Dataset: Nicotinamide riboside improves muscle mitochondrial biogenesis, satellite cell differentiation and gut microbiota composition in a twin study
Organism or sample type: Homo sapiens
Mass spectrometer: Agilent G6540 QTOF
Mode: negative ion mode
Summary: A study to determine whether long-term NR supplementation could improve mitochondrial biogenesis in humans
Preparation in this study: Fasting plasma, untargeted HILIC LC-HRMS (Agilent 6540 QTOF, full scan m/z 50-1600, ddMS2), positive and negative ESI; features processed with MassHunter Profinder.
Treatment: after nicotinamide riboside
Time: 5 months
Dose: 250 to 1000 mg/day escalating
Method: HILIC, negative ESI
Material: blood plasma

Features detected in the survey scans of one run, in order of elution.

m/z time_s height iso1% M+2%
476.990 406 9.1e2 - -
575.001 406 7.9e2 - -
228.995 406 1.2e3 - -
450.991 406 8.9e2 - -
504.996 406 8.7e2 - -
722.997 406 7.9e2 - -
598.998 406 7.8e2 - -
318.984 407 8.7e2 - -
620.998 407 8.2e2 - -
791.000 407 8.1e2 - -
547.000 407 8.0e2 - -
719.005 407 7.9e2 - -
565.003 407 7.8e2 - -
701.005 407 7.8e2 - -
601.005 408 8.1e2 - -
582.998 408 7.9e2 - -
662.992 408 7.9e2 - -
262.994 408 7.8e2 - -
540.988 408 7.7e2 - -
470.993 408 7.7e2 - -
422.988 409 7.7e2 - -
710.997 410 7.8e2 - -
354.992 410 9.6e2 - -
622.997 410 8.7e2 - -
430.993 410 8.1e2 - -
569.002 410 8.1e2 - -
259.002 411 8.3e2 - -
362.990 411 8.0e2 - -
523.003 411 8.0e2 - -
440.995 412 9.3e2 - -
370.993 412 8.7e2 - -
446.995 412 8.1e2 - -
376.989 413 9.8e2 - -
530.997 413 8.5e2 - -
424.990 413 8.1e2 - -
498.997 413 7.8e2 - -
318.992 413 7.7e2 - -
405.001 413 9.2e2 - -
428.996 413 8.6e2 - -
372.997 413 7.8e2 - -
583.003 413 7.7e2 - -
500.995 414 8.9e2 - -
338.989 414 8.6e2 - -
372.993 414 7.8e2 - -
406.999 414 8.6e2 - -
438.996 414 8.5e2 - -
482.996 414 8.5e2 - -
517.000 416 9.9e2 - -
350.995 416 9.6e2 - -
466.995 416 9.3e2 - -
468.993 416 8.1e2 - -
566.999 416 8.9e2 - -
550.996 416 8.0e2 - -
332.997 416 7.9e2 - -
525.000 416 7.9e2 - -
571.002 416 7.6e2 - -
258.998 417 7.8e2 - -
276.993 417 1.2e3 - -
426.989 417 1.0e3 - -
344.994 417 8.2e2 - -
417.001 417 8.1e2 - -
356.996 418 1.2e3 - -
505.006 419 8.6e2 - -
226.996 419 8.1e2 - -
422.996 419 7.8e2 - -
432.999 419 7.7e2 - -
240.990 419 1.0e3 - -
259.001 419 8.6e2 - -
350.991 420 9.6e2 - -
354.995 420 8.3e2 - -
558.999 421 9.0e2 - -
418.993 422 9.6e2 - -
515.000 422 8.5e2 - -
519.002 422 8.2e2 - -
522.997 422 9.9e2 - -
294.986 423 1.1e3 - -
520.995 423 9.2e2 - -
368.993 423 8.4e2 - -
346.993 423 7.8e2 - -
300.994 424 8.9e2 - -
608.994 424 8.0e2 - -
470.996 424 7.8e2 - -
226.993 424 9.1e2 - -
450.997 424 8.7e2 - -
548.998 424 7.8e2 - -
302.990 425 8.3e2 - -
502.996 425 7.9e2 - -
659.003 425 7.8e2 - -
218.989 425 1.0e3 - -
614.998 425 8.5e2 - -
497.001 425 8.4e2 - -
474.996 425 7.7e2 - -
490.994 426 8.8e2 - -
376.987 426 8.3e2 - -
524.999 427 9.7e2 - -
771.011 427 8.1e2 - -
394.993 427 7.8e2 - -
458.993 428 1.1e3 - -
472.998 428 9.0e2 - -
420.992 428 8.2e2 - -
324.991 429 1.1e3 - -
537.000 429 8.4e2 - -
506.994 429 8.3e2 - -
564.995 429 8.3e2 - -
358.994 430 9.7e2 - -
348.994 430 8.0e2 - -
352.986 430 7.9e2 - -
338.993 430 9.2e2 - -
644.998 430 8.5e2 - -
468.993 430 7.7e2 - -
600.996 430 7.7e2 - -
344.990 432 9.6e2 - -
568.997 432 8.7e2 - -
259.001 432 8.1e2 - -
244.987 432 9.8e2 - -
389.003 432 8.2e2 - -
717.009 432 7.6e2 - -
452.997 433 9.6e2 - -
636.999 433 8.3e2 - -
682.996 433 7.8e2 - -
417.001 433 7.7e2 - -
498.997 433 8.9e2 - -
326.992 434 1.1e3 - -
396.993 434 9.2e2 - -
370.997 434 8.0e2 - -
572.998 434 7.7e2 - -
580.998 435 8.7e2 - -
296.998 435 8.7e2 - -
340.999 435 8.2e2 - -
442.996 435 9.0e2 - -
372.998 435 8.2e2 - -
400.994 435 8.0e2 - -
561.006 435 7.7e2 - -
366.996 435 7.7e2 - -
597.002 435 7.6e2 - -
494.995 436 9.3e2 - -
683.010 436 9.2e2 - -
294.987 436 8.7e2 - -
508.997 436 8.3e2 - -
641.000 436 8.1e2 - -
356.991 436 1.2e3 - -
464.997 436 8.3e2 - -
531.001 436 8.0e2 - -
619.005 437 8.5e2 - -
336.988 437 8.4e2 - -
130.992 437 8.1e2 - -
602.998 437 7.8e2 - -
226.994 438 9.1e2 - -
322.996 438 8.3e2 - -
456.993 438 8.1e2 - -
316.999 439 8.7e2 - -
256.986 439 8.2e2 - -
544.999 439 8.0e2 - -
653.002 439 7.8e2 - -
350.992 439 1.0e3 - -
518.998 439 8.4e2 - -
605.000 439 7.7e2 - -
374.995 440 9.6e2 - -
440.996 440 9.5e2 - -
338.990 440 9.2e2 - -
314.993 440 8.2e2 - -
430.994 441 8.9e2 - -
859.002 441 7.8e2 - -
406.994 441 9.3e2 - -
420.997 441 8.4e2 - -
344.995 441 8.3e2 - -
455.000 442 9.5e2 - -
386.990 442 9.2e2 - -
578.991 442 9.0e2 - -
767.005 442 8.4e2 - -
428.995 442 8.1e2 - -
500.990 442 7.8e2 - -
336.993 443 8.3e2 - -
650.997 443 8.9e2 - -
490.997 443 8.1e2 - -
549.005 443 7.8e2 - -
753.000 444 8.3e2 - -
452.995 444 8.2e2 - -
434.994 444 7.8e2 - -
439.000 444 7.9e2 - -
341.002 444 7.6e2 - -
496.996 445 7.8e2 - -
366.986 446 7.6e2 - -
318.986 446 9.5e2 - -
586.999 446 9.1e2 - -
572.993 446 8.4e2 - -
412.994 446 7.8e2 - -
583.000 446 7.7e2 - -
472.998 446 7.7e2 - -
543.002 447 9.2e2 - -
701.004 447 8.6e2 - -
294.985 447 7.8e2 - -
302.992 447 7.7e2 - -
274.994 447 7.7e2 - -
374.990 448 1.0e3 - -
453.002 448 8.6e2 - -
531.008 448 7.9e2 - -
661.002 449 8.9e2 - -
338.989 449 9.5e2 - -
406.992 449 8.3e2 - -
376.990 450 9.5e2 - -
662.999 450 8.2e2 - -
354.999 450 8.2e2 - -
588.993 450 7.8e2 - -
244.987 450 1.1e3 - -
574.994 450 8.0e2 - -
426.990 451 8.9e2 - -
416.996 451 8.2e2 - -
350.989 452 8.2e2 - -
382.994 455 9.4e2 - -
329.005 455 7.9e2 - -
246.962 455 8.2e2 - -
391.000 456 1.0e3 - -
134.865 456 8.0e2 - -
452.996 457 1.0e3 - -
226.995 457 9.3e2 - -
356.997 458 1.1e3 - -
332.998 458 8.3e2 - -
658.995 458 8.0e2 - -
615.002 458 8.0e2 - -
324.994 458 9.3e2 - -
302.991 459 8.4e2 - -
343.996 459 7.9e2 - -
440.996 460 1.2e3 - -
418.996 460 1.1e3 - -
276.990 460 1.1e3 - -
722.995 460 7.9e2 - -
338.995 460 8.9e2 - -
376.988 460 8.6e2 - -
634.996 460 8.0e2 - -
312.991 460 7.7e2 - -
242.988 460 7.7e2 - -
547.000 461 8.8e2 - -
288.995 461 8.3e2 - -
416.999 461 8.1e2 - -
424.989 462 8.8e2 - -
268.986 463 1.1e3 - -
262.994 463 8.0e2 - -
562.996 463 8.0e2 - -
598.997 463 7.9e2 - -
294.982 463 9.5e2 - -
566.992 464 7.8e2 - -
613.003 465 8.1e2 - -
434.993 465 1.0e3 - -
296.997 465 8.2e2 - -
533.004 465 7.8e2 - -
344.984 466 9.2e2 - -
372.994 466 8.0e2 - -
506.997 466 7.9e2 - -
218.989 466 1.1e3 - -
458.993 466 8.6e2 - -
276.993 467 1.1e3 - -
360.995 467 8.0e2 - -
453.000 467 7.8e2 - -
300.994 468 9.5e2 - -
423.003 468 8.9e2 - -
306.996 469 1.1e3 - -
326.994 469 8.0e2 - -
509.001 469 7.9e2 - -
422.997 470 8.4e2 - -
294.986 471 1.0e3 - -
228.992 471 9.0e2 - -
466.996 471 8.1e2 - -
584.998 471 7.6e2 - -
302.988 471 9.8e2 - -
549.000 471 9.7e2 - -
452.994 472 9.1e2 - -
522.994 472 9.0e2 - -
538.996 472 7.7e2 - -
488.994 472 8.9e2 - -
500.989 472 8.2e2 - -
434.995 472 7.8e2 - -
468.991 474 7.8e2 - -
356.994 475 8.7e2 - -
318.985 476 1.0e3 - -
530.992 476 8.4e2 - -
526.996 477 7.8e2 - -
218.990 477 7.7e2 - -
416.994 477 7.7e2 - -
368.991 477 9.0e2 - -
432.997 478 9.8e2 - -
226.992 479 8.6e2 - -
390.997 479 8.6e2 - -
338.998 479 8.2e2 - -
470.991 479 7.9e2 - -
484.991 479 7.7e2 - -
119.036 479 1.1e3 - -
520.994 479 7.6e2 - -
388.991 480 1.0e3 - -
322.996 480 9.6e2 - -
685.003 480 8.5e2 - -
278.989 481 1.1e3 - -
276.993 481 1.0e3 - -
332.997 481 9.2e2 - -
451.001 481 8.6e2 - -
376.986 481 8.3e2 - -
585.005 481 7.8e2 - -
318.987 482 1.1e3 - -
434.990 482 7.8e2 - -
324.994 482 8.8e2 - -
595.000 483 8.1e2 - -
338.992 483 9.7e2 - -
523.000 483 9.6e2 - -
565.005 483 8.4e2 - -
132.868 485 8.4e2 - -
262.994 486 8.6e2 - -
292.990 486 8.0e2 - -
668.789 486 7.6e2 - -
508.994 487 8.5e2 - -
400.996 487 7.7e2 - -
606.817 487 7.7e2 - -
278.991 488 8.3e2 - -
376.990 489 9.6e2 - -
493.000 489 8.3e2 - -
599.001 489 7.9e2 - -
306.999 491 9.2e2 - -
470.996 493 9.7e2 - -
118.993 493 9.5e2 - -
300.992 493 9.2e2 - -
268.986 494 8.3e2 - -
530.999 495 8.9e2 - -
336.993 495 8.5e2 - -
130.993 496 7.7e2 - -
350.992 496 1.0e3 - -
391.001 496 8.6e2 - -
549.000 496 8.3e2 - -
747.003 497 7.6e2 - -
455.001 498 8.6e2 - -
663.004 498 7.9e2 - -
468.993 498 7.8e2 - -
368.980 499 9.3e2 - -
322.992 499 8.1e2 - -
338.990 499 9.6e2 - -
294.986 499 9.0e2 - -
423.001 499 8.9e2 - -
307.001 499 8.8e2 - -
438.995 500 8.8e2 - -
294.983 501 8.5e2 - -
336.990 501 7.9e2 - -
356.994 502 8.9e2 - -
452.998 502 7.9e2 - -
432.992 502 7.9e2 - -
583.002 502 7.7e2 - -
420.993 503 8.0e2 - -
244.987 504 9.8e2 - -
433.001 504 8.6e2 - -
434.996 505 9.1e2 - -
1033.990 505 1.0e3 - -
268.987 505 8.9e2 - -
264.995 505 8.4e2 - -
384.992 505 7.9e2 - -
180.990 506 8.7e2 - -
565.001 506 8.0e2 - -
546.996 506 7.7e2 - -
470.990 506 7.7e2 - -
316.992 506 7.7e2 - -
617.000 506 7.6e2 - -
634.991 507 9.0e2 - -
485.000 507 8.0e2 - -
585.001 508 8.6e2 - -
418.992 509 8.8e2 - -
486.998 509 8.3e2 - -
458.994 509 8.1e2 - -
318.986 509 1.0e3 - -
356.993 509 8.2e2 - -
564.994 509 8.1e2 - -
604.999 509 7.8e2 - -
300.994 510 8.6e2 - -
338.995 510 7.8e2 - -
371.001 510 7.7e2 - -
268.989 510 1.0e3 - -
244.987 510 8.8e2 - -
682.994 510 8.0e2 - -
580.997 511 7.7e2 - -
440.997 512 9.9e2 - -
456.995 512 8.4e2 - -
436.997 512 7.7e2 - -
552.994 513 8.4e2 - -
362.991 513 8.0e2 - -
506.995 513 8.2e2 - -
341.001 514 8.4e2 - -
392.992 514 7.8e2 - -
400.997 514 7.7e2 - -
350.994 515 9.1e2 - -
599.003 515 8.2e2 - -
544.998 515 7.7e2 - -
704.994 515 7.7e2 - -
470.995 515 7.7e2 - -
382.994 516 8.4e2 - -
268.985 516 8.0e2 - -
432.994 517 1.0e3 - -
368.994 518 8.4e2 - -
468.996 518 8.0e2 - -
336.988 518 7.6e2 - -
218.988 519 1.0e3 - -
519.006 519 8.6e2 - -
322.998 520 8.0e2 - -
522.996 520 7.7e2 - -
318.986 521 1.0e3 - -
390.998 521 8.9e2 - -
